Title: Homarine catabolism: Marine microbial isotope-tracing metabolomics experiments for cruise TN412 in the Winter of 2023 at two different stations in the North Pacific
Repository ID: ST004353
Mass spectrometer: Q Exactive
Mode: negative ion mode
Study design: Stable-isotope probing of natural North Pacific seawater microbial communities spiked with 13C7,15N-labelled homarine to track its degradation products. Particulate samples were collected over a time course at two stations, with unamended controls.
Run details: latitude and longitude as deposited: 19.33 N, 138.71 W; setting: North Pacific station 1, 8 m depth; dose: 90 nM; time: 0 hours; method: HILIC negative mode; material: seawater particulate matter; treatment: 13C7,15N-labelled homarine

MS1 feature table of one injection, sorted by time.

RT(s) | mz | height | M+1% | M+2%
779 | 88.039 | 1.1e5 | - | -
779 | 259.977 | 5.7e4 | - | -
779 | 168.050 | 3.9e4 | - | -
779 | 177.040 | 2.7e4 | - | -
779 | 120.971 | 2.4e4 | - | -
780 | 154.011 | 2.2e5 | - | -
780 | 187.987 | 3.7e4 | - | -
780 | 341.109 | 3.0e4 | - | -
780 | 284.268 | 2.3e4 | - | -
781 | 161.045 | 1.0e5 | - | -
781 | 194.004 | 8.8e4 | - | -
781 | 227.980 | 4.3e4 | - | -
781 | 187.024 | 3.1e4 | - | -
782 | 109.040 | 3.7e4 | - | -
783 | 190.918 | 2.3e4 | - | -
784 | 167.057 | 3.5e4 | - | -
784 | 123.762 | 2.5e4 | - | -
784 | 157.086 | 1.8e4 | - | -
787 | 88.003 | 3.6e4 | - | -
788 | 312.012 | 5.0e4 | - | -
788 | 157.011 | 3.3e4 | - | -
788 | 154.959 | 3.3e4 | - | -
788 | 211.278 | 3.2e4 | - | -
789 | 254.919 | 3.9e4 | - | -
789 | 283.629 | 3.3e4 | - | -
789 | 148.961 | 3.1e4 | - | -
789 | 239.140 | 3.0e4 | - | -
790 | 78.958 | 4.2e4 | - | -
790 | 322.863 | 2.8e4 | - | -
790 | 134.972 | 2.4e4 | - | -
790 | 135.035 | 1.6e4 | - | -
791 | 99.925 | 3.5e4 | - | -
791 | 191.056 | 3.0e4 | - | -
792 | 147.029 | 2.1e5 | - | -
792 | 159.029 | 6.6e4 | - | -
792 | 400.869 | 4.0e4 | - | -
792 | 181.014 | 3.5e4 | - | -
792 | 103.039 | 1.9e4 | - | -
792 | 115.920 | 3.4e4 | - | -
793 | 246.930 | 5.0e4 | - | -
